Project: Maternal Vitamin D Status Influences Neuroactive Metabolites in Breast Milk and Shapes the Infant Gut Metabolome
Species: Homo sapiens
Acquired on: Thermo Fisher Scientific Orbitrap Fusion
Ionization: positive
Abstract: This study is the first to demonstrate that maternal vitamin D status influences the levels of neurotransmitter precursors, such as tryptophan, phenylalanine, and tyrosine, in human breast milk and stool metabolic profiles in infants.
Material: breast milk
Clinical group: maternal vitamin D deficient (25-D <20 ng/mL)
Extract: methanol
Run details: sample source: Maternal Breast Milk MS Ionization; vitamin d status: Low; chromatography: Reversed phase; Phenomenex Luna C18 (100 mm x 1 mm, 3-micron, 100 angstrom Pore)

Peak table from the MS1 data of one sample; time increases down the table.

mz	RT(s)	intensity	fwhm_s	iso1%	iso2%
311.1016	1312	1.8e4	16	-	-
301.2373	1312	1.3e4	18	-	-
285.1021	1313	4.7e4	16	-	-
167.0128	1313	3.0e4	13	-	-
281.2475	1313	2.9e4	14	-	-
181.9883	1313	2.3e4	11	-	-
314.1249	1313	1.5e4	11	-	-
345.2819	1313	1.1e4	84	-	-
174.9567	1313	6.0e4	19	-	-
392.2540	1313	3.5e4	9	23	-
309.1259	1313	2.6e4	10	-	-
437.2422	1313	2.4e4	10	27	-
437.3115	1313	1.6e4	8	-	-
411.0514	1313	1.5e4	12	-	-
140.9957	1314	1.5e4	14	-	-
371.2999	1314	8.0e4	7	-	-
119.0137	1314	1.4e4	30	-	-
284.1437	1314	1.4e4	12	-	-
314.1003	1315	3.8e4	16	-	-
480.2639	1315	2.6e4	10	-	-
354.1237	1315	2.6e4	16	-	-
371.3688	1315	1.5e4	8	-	-
371.2661	1315	1.4e4	5	-	-
326.1287	1315	1.3e4	13	-	-
182.9618	1315	1.2e4	147	-	-
176.9522	1315	1.9e4	18	-	-
444.4042	1315	1.6e4	19	-	-
298.1325	1315	1.5e4	9	-	-
173.1536	1315	1.5e4	15	-	-
597.3858	1315	1.4e4	15	-	-
315.1193	1315	1.4e4	10	-	-
140.9617	1315	1.3e4	11	-	-
223.9883	1315	6.9e4	576	-	-
295.2267	1316	2.4e4	13	-	-
125.9863	1316	1.9e4	15	-	-
372.3038	1318	2.0e4	20	-	-
219.1955	1319	4.9e4	10	-	-
371.3634	1321	1.9e4	6	-	-
111.5218	1321	2.4e4	2	-	-
356.1366	1322	2.1e4	291	-	-
373.2582	1322	2.6e4	9	-	-
113.0168	1323	2.4e4	345	-	-
111.5220	1325	3.1e4	38	-	-
200.2009	1325	3.1e4	16	-	-
369.3190	1325	2.0e4	3	-	-
251.1278	1326	2.0e4	13	-	-
371.2637	1326	2.6e4	11	-	-
454.2923	1327	6.1e4	10	23	-
371.2929	1327	2.8e4	5	32	-
285.9323	1327	1.9e4	10	-	-
311.2216	1327	1.8e4	23	-	-
430.8877	1327	1.6e4	10	-	-
187.9596	1327	1.4e4	37	-	-
432.8849	1327	1.2e4	11	-	-
543.9827	1328	1.7e4	34	-	-
286.9307	1328	1.7e4	9	-	-
211.1693	1329	3.2e4	32	-	-
284.9339	1329	2.1e4	10	-	-
497.3425	1329	2.6e4	10	-	-
496.3391	1332	9.4e4	11	-	-
371.3522	1334	1.3e4	9	-	-
234.1852	1334	1.7e4	11	-	-
371.3641	1336	2.0e4	13	-	-
315.1953	1337	2.5e4	10	22	-
516.2373	1338	1.7e4	25	-	-
112.5197	1339	1.3e4	11	-	-
251.2005	1340	3.4e4	12	-	-
371.3485	1340	1.5e4	25	-	-
371.2829	1340	1.4e4	5	-	-
471.2456	1340	1.2e4	77	-	-
255.1478	1341	4.0e4	301	-	-
269.2110	1341	3.6e4	12	19	-
219.1743	1343	2.5e4	11	-	-
184.0015	1343	2.1e4	239	-	-
371.3579	1343	1.5e4	7	-	-
544.2874	1343	1.5e4	156	-	-
293.2110	1344	6.1e4	10	21	-
167.0339	1344	5.2e4	9	-	-
371.2843	1344	1.3e4	8	48	-
275.2005	1344	1.8e4	12	-	-
371.4010	1345	1.5e4	25	-	-
150.0267	1345	1.3e4	15	-	-
371.2972	1350	7.3e4	10	-	-
246.1615	1350	1.6e4	14	-	-
112.5196	1350	1.3e4	7	-	-
372.3036	1351	2.0e4	6	-	-
351.2285	1352	1.8e4	10	-	-
207.1743	1352	1.4e4	15	-	-
368.4249	1352	1.4e4	22	-	-
403.2703	1353	2.9e4	11	-	-
394.2837	1353	1.3e4	9	-	-
371.3643	1354	2.0e4	11	-	-
377.1464	1354	1.5e4	10	-	-
540.3771	1354	1.3e4	6	45	-
198.1145	1354	1.2e4	7	-	-
207.1009	1354	9.4e4	11	-	-
402.2696	1354	1.3e4	13	-	-
206.1007	1354	1.2e4	10	-	-
184.1121	1355	2.3e4	10	-	-
177.6013	1355	1.8e4	8	-	-
